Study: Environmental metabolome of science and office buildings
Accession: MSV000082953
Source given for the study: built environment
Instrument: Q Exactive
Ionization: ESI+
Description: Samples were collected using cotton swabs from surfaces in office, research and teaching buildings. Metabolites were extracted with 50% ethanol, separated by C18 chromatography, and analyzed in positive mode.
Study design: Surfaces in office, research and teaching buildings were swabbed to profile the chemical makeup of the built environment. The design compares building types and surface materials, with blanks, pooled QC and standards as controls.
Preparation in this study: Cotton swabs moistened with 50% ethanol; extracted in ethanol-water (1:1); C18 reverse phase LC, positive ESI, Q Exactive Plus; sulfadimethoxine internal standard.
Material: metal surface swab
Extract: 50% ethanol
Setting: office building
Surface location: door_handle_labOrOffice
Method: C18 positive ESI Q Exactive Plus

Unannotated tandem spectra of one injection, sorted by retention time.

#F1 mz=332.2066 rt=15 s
[80.9477, 0.07] [112.8957, 0.40] [120.0031, 0.06] [134.0188, 0.19] [149.0594, 0.10] [149.9932, 0.07] [150.0137, 0.12] [166.9626, 1.00] [178.9622, 0.12] [184.9735, 0.34] [192.9783, 0.33] [195.9767, 0.08] [196.9733, 0.45] [199.9903, 0.08] [202.9712, 0.20] [203.0523, 0.23] [210.9892, 0.09] [216.9866, 0.13] [217.9882, 0.33] [220.9818, 0.06] [226.9705, 0.20] [226.9862, 0.11] [228.9864, 0.09] [230.9663, 0.08] [238.9704, 0.17] [242.9661, 0.13] [244.9816, 0.86] [256.9805, 0.86] [260.9766, 0.12] [262.9920, 0.21] [263.9736, 0.07] [274.9927, 0.20] [286.9913, 0.19] [291.9955, 0.06] [305.0026, 0.19] [323.0123, 0.06]

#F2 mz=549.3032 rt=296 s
[59.0495, 0.04] [81.0698, 0.04] [83.0855, 0.04] [89.0596, 0.08] [97.1012, 0.03] [99.0438, 0.05] [107.0855, 0.03] [111.0806, 0.03] [123.0418, 0.04] [123.0807, 0.03] [125.0962, 0.08] [133.0859, 0.04] [137.0596, 0.04] [151.0738, 0.03] [153.0913, 0.03] [165.0901, 0.05] [184.0732, 0.05] [189.1120, 0.05] [191.1048, 0.04] [207.0995, 0.04] [227.1270, 0.07] [233.1149, 0.03] [249.1469, 0.04] [251.1255, 0.03] [291.1572, 0.03] [307.1524, 0.05] [333.1674, 0.10] [335.1830, 0.10] [391.2097, 0.03] [401.2184, 0.09] [407.2059, 0.06] [433.2177, 0.07] [449.2513, 0.03] [491.2577, 0.08] [531.2959, 0.07] [549.3029, 1.00]

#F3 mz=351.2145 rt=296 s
[69.0699, 0.01] [71.0491, 0.01] [81.0700, 0.02] [83.0490, 0.01] [83.0855, 0.01] [85.0646, 0.01] [89.0597, 0.01] [93.0697, 0.01] [95.0492, 0.01] [95.0854, 0.02] [99.0441, 0.03] [99.0804, 0.01] [101.0596, 0.01] [105.0698, 0.01] [107.0853, 0.02] [109.0645, 0.01] [109.1010, 0.02] [111.0805, 0.01] [119.0852, 0.01] [121.0645, 0.01] [121.1009, 0.01] [123.0806, 0.02] [125.0962, 0.01] [133.1010, 0.01] [135.0806, 0.01] [145.1010, 0.01] [147.1168, 0.01] [149.0959, 0.01] [165.0907, 0.01] [183.1015, 0.01] [251.1258, 0.01] [315.1585, 0.01] [315.1968, 0.02] [333.1669, 0.01] [333.2101, 0.03] [351.2141, 1.00]

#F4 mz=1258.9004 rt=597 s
[1257.8992, 0.85] [1258.9022, 1.00]

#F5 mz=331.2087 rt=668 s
[91.0540, 0.01] [95.0852, 0.01] [113.0596, 0.01] [124.0869, 0.01] [149.0597, 0.01] [165.1131, 0.01] [207.1245, 0.02] [239.8918, 0.01] [240.2697, 0.01] [289.9052, 0.01] [291.2031, 0.01] [331.2087, 1.00]

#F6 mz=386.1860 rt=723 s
[90.9766, 0.06] [358.1910, 1.00] [359.1941, 0.16] [386.1842, 0.12]

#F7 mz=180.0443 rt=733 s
[56.9651, 0.99] [70.9418, 0.04] [72.9370, 0.05] [97.9913, 0.62] [98.9611, 0.07] [111.9683, 0.26] [113.9637, 0.26] [116.0019, 0.31] [116.9718, 1.00] [129.9789, 0.12] [131.9742, 0.12] [139.0179, 0.11] [139.9641, 0.07] [139.9878, 0.81] [147.0438, 0.05] [148.9617, 0.05] [152.9947, 0.05] [154.9902, 0.06] [157.9736, 0.11]

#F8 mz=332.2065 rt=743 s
[84.9596, 0.09] [105.0334, 0.08] [149.0596, 1.00] [150.0632, 0.09] [197.8912, 0.09] [215.9016, 0.09] [219.8753, 0.11] [225.8856, 0.09] [226.8957, 0.12] [228.8738, 0.21] [229.8918, 0.11] [235.8696, 0.08] [236.8778, 0.13] [244.8886, 0.09] [246.8842, 0.32] [253.8805, 0.81] [254.8880, 0.19] [264.8723, 0.52] [266.8745, 0.11] [267.8731, 0.28] [268.8690, 0.48] [269.8751, 0.10] [276.8975, 0.20] [281.8749, 0.30] [282.8833, 0.39] [284.8843, 0.10] [285.8840, 0.28] [286.8799, 0.48] [287.8882, 0.12] [290.8884, 0.10] [291.8903, 0.12] [304.8906, 0.15] [305.8996, 0.11] [308.9005, 0.17] [309.8679, 0.39] [309.8983, 0.12]
